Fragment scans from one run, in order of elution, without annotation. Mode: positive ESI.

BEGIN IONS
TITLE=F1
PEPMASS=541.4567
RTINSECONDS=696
123.012 4
165.067 4
181.061 4
193.063 4
237.091 4
264.254 7
279.141 4
282.262 4
293.163 4
300.314 8
311.283 8
538.620 11
539.274 6
541.456 100
END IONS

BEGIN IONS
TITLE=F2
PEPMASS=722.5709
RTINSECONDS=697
104.076 7
132.074 2
374.294 9
375.300 3
438.295 22
439.302 5
440.299 2
658.574 13
659.580 6
685.434 4
686.445 2
719.580 3
720.576 3
722.570 100
END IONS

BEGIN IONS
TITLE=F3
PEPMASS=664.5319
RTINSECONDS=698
226.933 5
344.281 7
362.301 5
406.273 5
408.281 34
409.280 8
599.524 11
600.531 37
601.534 13
603.460 25
604.487 5
661.537 34
662.518 29
664.531 100
END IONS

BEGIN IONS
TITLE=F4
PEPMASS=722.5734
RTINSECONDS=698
104.076 5
132.074 3
374.295 11
375.292 2
438.296 28
439.299 7
440.292 2
658.575 21
659.578 9
660.580 2
685.436 3
719.567 2
720.553 2
722.572 100
END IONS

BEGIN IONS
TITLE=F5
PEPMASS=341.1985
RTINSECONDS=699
131.056 6
193.061 6
205.988 8
235.116 5
339.183 26
341.198 100
END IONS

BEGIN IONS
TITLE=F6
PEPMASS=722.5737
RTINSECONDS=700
104.076 4
132.073 2
374.294 12
375.296 3
376.309 2
438.296 28
439.300 5
440.293 2
658.576 20
659.580 10
660.583 2
719.534 2
720.554 2
722.573 100
END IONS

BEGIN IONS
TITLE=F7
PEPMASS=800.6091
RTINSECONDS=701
86.063 2
104.076 15
105.079 3
132.075 6
178.081 2
184.052 9
371.241 2
433.299 3
544.360 1
781.587 2
797.528 5
797.614 4
798.593 6
800.606 100
END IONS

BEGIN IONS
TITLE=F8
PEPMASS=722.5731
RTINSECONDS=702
104.076 5
132.075 1
374.293 12
375.297 3
376.303 1
438.295 30
439.299 8
440.290 2
658.575 19
659.582 10
660.581 3
685.438 2
719.528 2
722.573 100
END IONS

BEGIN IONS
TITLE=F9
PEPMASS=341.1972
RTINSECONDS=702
123.050 6
145.034 5
149.068 5
163.049 5
339.183 24
341.197 100
END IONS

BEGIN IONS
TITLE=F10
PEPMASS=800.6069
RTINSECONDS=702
104.076 14
105.080 2
132.075 12
167.958 2
184.051 9
389.269 2
433.301 3
731.602 2
783.582 2
797.531 6
797.654 5
798.596 7
798.668 4
800.607 100
END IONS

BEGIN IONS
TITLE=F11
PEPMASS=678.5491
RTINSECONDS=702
293.123 100
294.125 21
295.132 5
317.162 3
358.297 8
383.358 3
422.299 23
423.306 7
424.291 4
614.549 16
615.554 10
675.499 77
676.501 47
678.549 64
END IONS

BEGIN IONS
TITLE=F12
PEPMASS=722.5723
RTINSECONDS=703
104.075 4
132.073 3
307.245 1
374.293 9
375.298 1
438.295 21
439.300 7
440.296 1
658.573 19
659.580 9
660.577 2
685.437 3
719.553 2
722.570 100
END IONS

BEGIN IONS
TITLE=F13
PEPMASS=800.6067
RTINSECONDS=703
104.076 16
105.075 2
132.074 7
184.052 9
433.292 2
738.505 2
797.527 8
797.605 4
797.651 7
798.540 4
798.591 6
798.656 4
798.703 2
800.607 100
END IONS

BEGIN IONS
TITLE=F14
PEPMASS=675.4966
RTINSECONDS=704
109.072 3
161.108 4
293.122 100
294.125 16
358.302 11
383.364 4
422.298 25
423.301 7
614.552 16
615.562 3
672.542 3
673.508 6
673.560 6
675.499 84
END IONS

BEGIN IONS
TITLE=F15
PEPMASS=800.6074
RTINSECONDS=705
104.076 18
105.077 1
132.074 8
178.084 3
184.052 10
433.303 2
473.365 2
738.500 1
781.580 1
783.590 2
797.532 5
797.645 6
798.600 8
800.606 100
END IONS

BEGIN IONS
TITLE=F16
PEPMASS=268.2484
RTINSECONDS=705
83.050 10
93.033 9
100.081 10
102.097 16
123.087 16
186.198 88
224.216 9
226.234 100
227.237 14
268.250 16
END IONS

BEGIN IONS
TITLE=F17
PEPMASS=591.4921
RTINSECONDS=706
93.035 2
147.058 2
175.125 2
320.232 4
325.151 3
335.243 48
336.249 8
337.199 3
356.377 2
363.275 6
588.549 12
589.415 3
589.528 2
591.492 100
END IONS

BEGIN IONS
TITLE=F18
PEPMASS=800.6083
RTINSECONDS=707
86.062 2
104.075 21
132.073 7
167.956 2
178.083 2
184.050 7
433.299 2
796.527 2
797.528 7
797.653 4
798.534 3
798.589 5
798.672 4
800.607 100
END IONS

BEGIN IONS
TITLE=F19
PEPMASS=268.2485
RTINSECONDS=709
69.033 9
83.052 19
85.070 12
102.096 13
114.098 9
186.199 58
187.201 10
226.236 100
268.247 18
END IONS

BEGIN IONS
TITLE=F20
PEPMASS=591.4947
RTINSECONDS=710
197.059 1
310.300 2
320.223 3
335.245 45
336.246 7
337.244 1
356.375 2
546.504 1
588.545 4
589.379 2
589.432 2
589.509 1
589.561 3
591.493 100
END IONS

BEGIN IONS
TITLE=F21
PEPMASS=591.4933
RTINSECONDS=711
109.071 3
133.074 3
197.060 3
263.111 3
333.274 3
335.242 58
336.249 17
542.535 4
546.478 3
588.550 18
589.405 5
589.436 6
589.490 3
591.492 100
END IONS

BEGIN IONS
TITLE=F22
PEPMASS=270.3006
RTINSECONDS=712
100.079 3
102.095 2
186.201 32
187.202 2
188.202 2
226.236 25
230.122 3
268.246 5
270.300 100
END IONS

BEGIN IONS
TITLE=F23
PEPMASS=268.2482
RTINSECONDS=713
83.049 11
102.094 11
114.098 13
186.199 100
226.235 73
227.239 12
268.246 11
END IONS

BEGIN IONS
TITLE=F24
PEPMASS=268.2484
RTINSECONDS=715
69.030 9
81.036 11
83.050 11
95.052 14
97.072 16
101.031 9
184.179 16
186.200 99
224.215 12
226.234 100
227.239 19
265.120 9
END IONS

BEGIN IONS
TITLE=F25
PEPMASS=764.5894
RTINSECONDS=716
416.307 11
417.310 5
418.317 4
480.310 33
481.307 5
568.531 7
628.580 5
629.567 5
700.586 25
701.593 13
761.598 11
761.657 5
762.616 9
764.589 100
END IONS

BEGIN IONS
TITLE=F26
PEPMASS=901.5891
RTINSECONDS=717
531.236 13
559.233 7
563.264 24
564.268 10
591.259 100
592.262 44
593.268 13
622.278 18
623.284 78
624.292 39
625.279 9
869.564 18
870.573 11
901.589 76
END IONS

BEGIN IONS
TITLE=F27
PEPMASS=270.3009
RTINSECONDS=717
100.089 2
102.096 4
184.185 4
186.199 39
214.094 2
226.236 23
254.232 3
268.249 3
270.301 100
END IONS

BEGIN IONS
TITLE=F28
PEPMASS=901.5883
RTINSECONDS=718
531.231 11
559.228 9
563.264 25
564.267 8
591.259 100
592.261 46
593.269 9
622.279 18
623.286 71
624.291 23
625.292 8
869.563 16
870.563 11
901.589 72
END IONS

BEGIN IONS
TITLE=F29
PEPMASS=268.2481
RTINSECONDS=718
83.051 27
114.099 13
184.181 11
186.198 100
226.235 86
227.241 15
268.248 24
END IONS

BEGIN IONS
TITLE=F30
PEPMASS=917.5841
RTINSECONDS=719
552.269 10
566.239 9
579.259 35
580.265 12
607.256 18
608.256 11
625.219 20
639.281 71
640.279 26
641.287 8
643.245 12
885.562 35
886.557 21
917.585 100
END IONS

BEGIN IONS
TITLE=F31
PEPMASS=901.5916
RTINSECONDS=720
531.238 9
559.232 9
560.239 7
563.267 22
564.269 7
591.258 100
592.260 37
593.263 11
622.277 15
623.286 59
624.290 26
869.565 14
870.567 11
901.591 53
END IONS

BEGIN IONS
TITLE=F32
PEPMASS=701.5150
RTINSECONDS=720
109.072 2
293.123 88
294.127 14
317.165 3
321.156 4
336.319 5
359.285 4
400.316 3
698.574 2
699.536 5
701.515 100
END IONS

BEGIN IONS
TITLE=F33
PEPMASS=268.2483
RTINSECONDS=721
97.071 12
114.097 7
128.113 8
137.033 12
186.200 64
187.202 7
226.235 100
268.246 9
END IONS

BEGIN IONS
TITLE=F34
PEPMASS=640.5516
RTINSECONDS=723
84.994 19
144.075 5
165.139 2
177.144 4
178.149 3
195.156 3
267.248 5
285.264 3
286.275 2
295.178 4
297.193 22
298.197 5
638.541 9
640.550 100
END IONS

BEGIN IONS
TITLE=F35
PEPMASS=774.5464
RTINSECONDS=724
104.076 17
120.937 20
163.984 46
184.052 20
307.287 29
463.218 16
633.522 23
634.527 20
731.500 85
732.502 37
771.620 23
772.575 18
772.627 21
774.546 100
END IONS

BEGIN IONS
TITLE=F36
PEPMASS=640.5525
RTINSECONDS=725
84.994 11
85.999 3
123.088 2
144.076 4
177.142 4
195.152 5
267.254 4
285.266 3
295.177 3
297.192 20
298.195 4
356.345 3
638.536 13
640.550 100
END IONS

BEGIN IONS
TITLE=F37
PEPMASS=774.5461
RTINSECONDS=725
120.937 17
163.985 63
184.051 25
307.288 14
463.218 26
611.543 18
633.523 36
634.524 18
731.503 92
732.507 61
733.506 16
771.628 16
772.626 14
774.545 100
END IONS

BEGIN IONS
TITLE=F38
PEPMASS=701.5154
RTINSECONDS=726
293.123 100
294.127 9
317.162 3
359.285 6
699.538 5
701.514 78
END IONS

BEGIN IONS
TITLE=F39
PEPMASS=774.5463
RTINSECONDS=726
120.937 26
145.972 10
163.984 62
184.051 24
307.287 18
463.216 25
611.539 11
633.521 41
634.525 17
731.501 92
732.504 47
733.506 12
772.570 13
774.546 100
END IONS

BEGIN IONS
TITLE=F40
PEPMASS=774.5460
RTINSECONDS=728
120.937 35
145.971 15
163.984 76
184.051 26
307.288 28
445.265 10
463.218 24
611.540 11
633.523 41
634.527 21
731.502 100
732.507 50
733.506 12
774.546 98
END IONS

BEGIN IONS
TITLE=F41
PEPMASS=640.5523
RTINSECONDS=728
84.995 9
144.076 3
177.140 6
264.253 5
267.253 4
285.265 4
295.177 6
297.194 20
298.196 4
502.492 4
518.494 3
520.507 4
638.534 10
640.551 100
END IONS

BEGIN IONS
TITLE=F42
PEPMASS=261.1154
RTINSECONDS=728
119.056 12
123.052 6
147.055 4
147.091 4
161.108 8
259.091 5
261.116 100
END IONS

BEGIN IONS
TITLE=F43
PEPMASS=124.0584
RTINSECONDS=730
83.025 26
106.036 5
107.030 13
121.050 8
122.066 13
124.059 100
END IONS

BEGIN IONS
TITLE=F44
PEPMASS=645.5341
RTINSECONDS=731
262.237 13
264.253 84
265.256 18
280.250 39
500.481 14
501.485 6
502.495 96
503.499 40
504.501 6
518.491 18
519.493 7
520.506 100
521.510 41
522.512 7
END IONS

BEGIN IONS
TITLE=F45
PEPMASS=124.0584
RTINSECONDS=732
65.999 1
77.004 2
83.026 23
105.012 2
106.035 2
107.030 10
108.028 3
122.066 8
124.059 100
END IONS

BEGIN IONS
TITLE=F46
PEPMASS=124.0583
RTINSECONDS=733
67.007 2
83.026 38
84.033 4
105.013 3
106.033 4
107.029 22
108.037 2
109.045 2
121.044 2
122.066 9
124.059 100
END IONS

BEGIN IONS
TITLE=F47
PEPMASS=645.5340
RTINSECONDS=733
262.238 16
264.253 74
265.256 19
280.250 36
500.479 23
501.482 8
502.495 99
503.500 38
504.501 7
518.490 27
519.495 8
520.506 100
521.509 40
522.516 9
END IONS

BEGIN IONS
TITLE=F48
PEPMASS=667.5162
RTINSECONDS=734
129.975 23
147.988 100
540.473 18
541.476 6
542.489 78
543.491 28
544.496 6
558.484 23
559.487 6
560.499 81
561.504 30
562.506 6
665.500 27
667.517 92
END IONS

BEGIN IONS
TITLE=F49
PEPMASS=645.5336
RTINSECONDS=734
262.238 20
264.253 86
265.257 17
280.249 36
500.480 28
501.482 11
502.495 100
503.498 36
504.502 8
518.490 27
519.494 10
520.505 94
521.508 35
522.515 8
END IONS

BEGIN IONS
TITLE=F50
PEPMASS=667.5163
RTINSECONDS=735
129.975 22
147.988 100
502.496 6
540.474 23
541.476 15
542.487 79
543.494 31
558.483 30
560.499 77
561.505 32
622.032 37
623.027 10
665.500 21
667.517 90
END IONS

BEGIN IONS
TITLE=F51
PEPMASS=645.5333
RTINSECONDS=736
262.237 28
264.253 91
265.256 16
280.249 43
500.478 34
501.482 14
502.494 100
503.498 42
504.499 8
518.489 36
519.494 13
520.506 98
521.509 39
522.513 8
END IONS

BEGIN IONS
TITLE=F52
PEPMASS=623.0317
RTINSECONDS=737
331.942 7
351.951 7
353.945 4
393.963 16
413.971 11
415.965 10
455.981 15
457.978 5
475.989 17
477.985 31
540.004 83
541.006 9
558.016 25
623.031 100
END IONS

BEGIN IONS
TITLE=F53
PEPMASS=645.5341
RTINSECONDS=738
262.238 31
264.253 78
265.256 16
280.250 38
281.253 6
500.478 35
501.480 12
502.494 93
503.498 39
518.489 37
519.493 13
520.506 100
521.509 42
522.510 8
END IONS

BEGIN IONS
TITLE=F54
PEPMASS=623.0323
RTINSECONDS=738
289.930 5
331.944 7
351.949 5
393.963 15
395.959 5
413.970 9
415.965 9
455.982 15
475.990 15
477.985 30
540.003 77
541.005 9
558.016 23
623.032 100
END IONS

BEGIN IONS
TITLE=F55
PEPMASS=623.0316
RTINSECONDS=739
289.931 5
331.942 9
351.949 8
393.962 17
413.969 12
415.965 12
455.982 15
457.977 5
475.989 17
477.985 33
540.004 86
541.009 9
558.016 25
623.032 100
END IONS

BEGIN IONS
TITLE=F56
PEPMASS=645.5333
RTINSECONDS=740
262.236 29
264.253 81
265.255 20
280.249 42
281.254 12
500.479 42
501.481 18
502.495 100
503.497 38
518.490 42
519.494 19
520.505 96
521.509 42
644.008 11
END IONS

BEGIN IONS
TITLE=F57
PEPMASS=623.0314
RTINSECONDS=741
269.921 5
289.929 5
331.943 11
351.950 7
393.964 19
413.969 12
415.965 11
455.983 19
475.989 18
477.985 33
540.003 89
541.008 9
558.014 25
623.031 100
END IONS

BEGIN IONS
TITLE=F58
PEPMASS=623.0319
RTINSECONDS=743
331.943 8
351.950 7
353.946 4
393.962 18
413.970 10
415.966 11
455.982 15
457.978 4
475.990 18
477.985 30
540.003 77
541.006 7
558.015 25
623.031 100
END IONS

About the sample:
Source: Sarcophyton glaucum
Instrument: maXis
Study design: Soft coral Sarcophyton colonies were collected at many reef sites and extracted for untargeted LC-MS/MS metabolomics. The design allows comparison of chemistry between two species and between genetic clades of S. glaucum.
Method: C18 reverse phase, ESI positive, maXis
Genotype: clade F
Extract: dichloromethane-methanol (1:1)
Latitude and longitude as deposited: 7.27 N, 134.53 E
Material: soft coral tissue, dried
Study: Sarcophyton coral samples from Palau
Accession: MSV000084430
